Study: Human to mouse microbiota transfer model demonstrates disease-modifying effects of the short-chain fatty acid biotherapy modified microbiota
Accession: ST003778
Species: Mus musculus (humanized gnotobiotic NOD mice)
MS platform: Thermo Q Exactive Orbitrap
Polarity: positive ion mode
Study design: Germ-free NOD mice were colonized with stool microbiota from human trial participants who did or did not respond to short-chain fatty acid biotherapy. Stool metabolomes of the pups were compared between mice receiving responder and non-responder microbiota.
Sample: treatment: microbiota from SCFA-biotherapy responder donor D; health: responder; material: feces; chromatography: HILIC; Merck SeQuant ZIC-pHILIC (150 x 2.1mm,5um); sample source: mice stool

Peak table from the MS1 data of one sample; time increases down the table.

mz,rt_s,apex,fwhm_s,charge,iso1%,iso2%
233.150,1264,1.1e6,14,-,-,-
209.129,1268,5.4e6,22,1,14,-
134.118,1268,3.7e6,25,-,-,-
297.145,1268,2.2e6,28,-,-,-
284.160,1268,1.5e6,24,-,-,-
106.086,1268,1.3e6,23,-,-,-
244.166,1268,1.3e6,19,-,-,-
97.991,1269,5.1e6,52,-,-,-
139.018,1269,3.6e6,475,-,-,-
166.108,1269,3.0e6,23,1,9,-
317.097,1269,2.3e6,19,-,-,-
265.112,1269,1.9e6,39,-,-,-
309.167,1269,1.8e6,21,-,-,-
166.090,1269,1.1e6,97,-,-,-
340.187,1270,4.8e6,15,1,15,-
92.071,1270,2.9e6,9,-,-,-
374.192,1272,4.0e6,13,-,-,-
347.195,1272,3.3e6,20,-,-,-
386.192,1272,2.1e6,23,1,18,-
383.194,1272,1.9e6,17,-,-,-
239.120,1272,1.5e6,16,-,-,-
368.182,1273,2.6e6,20,-,-,-
338.171,1273,1.7e6,25,-,-,-
324.156,1273,1.6e6,15,-,-,-
266.161,1273,4.5e6,16,1,14,-
92.071,1274,3.3e6,12,-,-,-
425.192,1274,3.0e6,25,-,-,-
221.150,1275,1.7e6,15,-,-,-
330.167,1275,1.5e6,9,-,-,-
161.129,1276,1.4e6,13,-,-,-
274.140,1276,1.1e6,16,-,-,-
359.182,1277,3.1e6,33,-,-,-
136.097,1277,2.7e6,25,-,-,-
404.203,1277,1.6e6,13,-,-,-
377.192,1277,1.2e6,42,-,-,-
163.108,1278,3.0e6,14,-,-,-
398.192,1278,2.9e6,30,-,-,-
296.161,1278,1.5e6,18,-,-,-
252.135,1279,2.7e6,12,1,16,-
417.186,1279,1.8e6,18,1,27,-
202.144,1279,1.5e6,24,-,-,-
437.225,1280,1.7e6,19,-,-,-
442.200,1280,1.5e6,10,-,-,-
256.139,1281,1.9e6,46,-,-,-
330.173,1281,1.3e6,9,-,-,-
331.150,1282,2.0e6,19,-,-,-
191.140,1282,1.6e6,12,-,-,-
195.113,1283,3.9e6,28,1,11,-
260.197,1283,2.5e6,12,1,13,-
235.166,1283,1.7e6,11,-,-,-
275.151,1283,1.5e6,22,-,-,-
327.203,1284,3.1e6,19,1,18,-
214.155,1284,1.5e6,14,-,-,-
257.161,1284,1.4e6,18,-,-,-
188.140,1284,1.3e6,20,-,-,-
407.203,1284,1.3e6,16,-,-,-
146.166,1284,1.1e6,84,-,-,-
236.176,1286,2.5e6,20,1,18,-
437.140,1286,2.3e6,15,1,24,-
115.087,1286,1.3e6,13,-,-,-
116.071,1287,4.2e6,13,-,-,-
124.076,1287,1.6e6,22,-,-,-
229.155,1287,1.5e6,14,-,-,-
448.209,1287,1.2e6,43,-,-,-
389.192,1288,2.9e6,16,-,-,-
259.141,1288,2.7e6,16,-,-,-
465.209,1288,1.5e6,26,-,-,-
228.146,1288,1.4e6,16,-,-,-
341.134,1288,1.1e6,12,-,-,-
132.102,1289,1.6e6,25,-,-,-
141.114,1289,1.6e6,81,-,-,-
405.187,1291,1.3e6,35,-,-,-
229.166,1291,2.9e6,19,-,-,-
318.177,1291,1.8e6,27,-,-,-
360.165,1292,5.5e6,30,1,19,-
197.129,1292,4.9e6,29,1,10,-
194.139,1292,2.8e6,14,-,-,-
177.124,1293,1.7e6,15,-,-,-
399.188,1294,5.1e6,18,1,23,7
329.152,1294,2.7e6,15,-,-,-
374.237,1294,1.3e6,97,-,-,-
311.141,1294,1.2e6,13,1,25,-
159.113,1294,1.2e6,25,-,-,-
164.129,1295,5.5e6,20,1,10,-
123.041,1295,4.8e6,281,-,-,-
237.124,1295,1.2e6,30,-,-,-
407.129,1296,5.8e6,16,1,21,7
238.136,1296,2.2e6,13,2,28,-
343.198,1297,3.2e6,17,-,-,-
375.176,1297,1.7e6,41,-,-,-
406.134,1297,1.4e6,15,-,-,-
262.177,1297,1.2e6,15,-,-,-
393.188,1298,1.8e6,21,-,-,-
122.081,1300,2.5e6,24,-,-,-
167.118,1301,4.4e6,18,-,-,-
252.135,1301,3.4e6,14,-,-,-
454.204,1301,1.8e6,36,1,23,-
181.091,1301,1.2e6,31,1,19,-
211.145,1302,2.1e6,18,1,15,-
254.150,1302,1.8e6,16,-,-,-
